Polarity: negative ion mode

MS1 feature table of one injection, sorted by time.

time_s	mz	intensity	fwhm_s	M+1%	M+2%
887	765.464	3.8e1	4	-	-
887	145.933	2.0e1	7	-	-
887	102.937	1.5e1	3	-	-
887	473.413	9.1e0	4	-	-
887	104.932	1.0e1	3	-	-
888	118.933	1.9e1	7	-	-
888	197.865	1.3e1	5	-	-
888	437.354	1.1e1	3	-	-
888	199.857	5.4e1	15	-	-
889	325.194	3.0e1	4	-	-
889	486.292	1.6e1	5	-	-
889	184.871	1.5e1	5	-	-
889	137.008	1.1e1	5	-	-
889	172.873	1.0e1	3	-	-
890	485.295	3.3e1	5	-	-
890	174.872	3.1e1	9	-	-
890	838.504	2.6e1	8	-	-
890	823.505	9.1e0	4	-	-
890	185.863	8.1e0	6	-	-
891	451.333	3.4e1	9	-	-
892	465.355	2.2e1	4	-	-
892	137.012	1.5e1	4	-	-
892	697.481	2.7e1	9	-	-
892	216.858	2.6e1	7	-	-
892	684.522	1.4e1	4	-	-
893	685.510	2.5e1	8	-	-
893	200.862	5.8e1	22	-	-
893	136.895	1.8e1	9	-	-
895	113.932	2.8e1	25	-	-
895	114.939	2.9e1	31	-	-
895	102.936	2.4e1	5	-	-
896	216.866	2.4e1	2	-	-
896	670.488	1.4e1	3	-	-
897	837.485	4.2e1	10	-	-
897	101.934	3.3e1	10	-	-
897	395.268	1.2e1	4	-	-
897	715.514	1.0e1	5	-	-
897	118.934	1.9e1	5	-	-
898	325.187	3.3e1	11	-	-
898	113.929	3.0e1	16	-	-
898	485.290	3.3e1	10	-	-
898	174.869	3.2e1	5	-	-
899	465.340	3.1e1	12	-	-
899	201.861	2.1e1	6	-	-
900	697.505	3.2e1	7	-	-
900	183.863	1.3e1	2	-	-
900	715.435	9.5e0	5	-	-
901	290.789	1.8e1	3	-	-
901	839.502	1.5e1	5	-	-
902	101.935	3.6e1	7	-	-
902	697.489	2.1e1	5	-	-
902	172.868	1.8e1	8	-	-
902	136.892	1.8e1	4	-	-
902	1120.915	1.6e1	4	-	-
903	705.458	2.5e1	9	-	-
903	686.490	1.2e1	4	-	-
904	325.188	3.7e1	9	-	-
904	1133.888	1.2e1	4	-	-
904	190.865	1.2e1	8	-	-
905	821.464	3.2e1	3	-	-
905	742.489	5.0e1	13	-	-
905	172.874	2.2e1	4	-	-
906	669.501	2.7e1	7	-	-
906	713.512	1.5e1	5	-	-
906	136.898	1.4e1	4	-	-
906	316.792	1.3e1	6	-	-
907	217.863	2.0e1	8	-	-
908	217.856	2.5e1	8	-	-
908	184.868	2.3e1	16	-	-
908	198.869	1.5e1	3	-	-
908	997.581	1.4e1	3	-	-
908	297.797	1.2e1	4	-	-
908	1134.892	1.7e1	3	-	-
909	114.940	4.5e1	6	-	-
909	451.340	3.8e1	6	-	-
909	837.487	3.7e1	9	-	-
909	272.793	2.8e1	4	-	-
909	713.183	2.5e1	8	-	-
909	276.796	1.8e1	3	-	-
909	176.865	2.0e1	6	-	-
910	705.477	3.4e1	5	-	-
910	698.500	1.3e1	2	-	-
910	134.901	2.9e1	18	-	-
910	113.932	2.9e1	3	-	-
910	376.725	1.4e1	4	-	-
911	807.501	6.4e1	5	-	-
911	775.462	1.4e1	4	-	-
911	715.204	8.1e0	6	-	-
911	374.722	2.4e1	4	-	-
912	437.351	1.9e1	6	-	-
912	1133.861	1.7e1	6	-	-
912	761.500	6.5e1	5	-	-
912	197.864	2.0e1	9	-	-
912	375.724	1.1e1	4	-	-
913	174.870	4.1e1	16	-	-
913	325.193	3.9e1	11	-	-
913	465.345	3.3e1	6	-	-
913	102.939	2.9e1	16	-	-
913	290.794	2.1e1	4	-	-
913	951.813	1.1e1	4	-	-
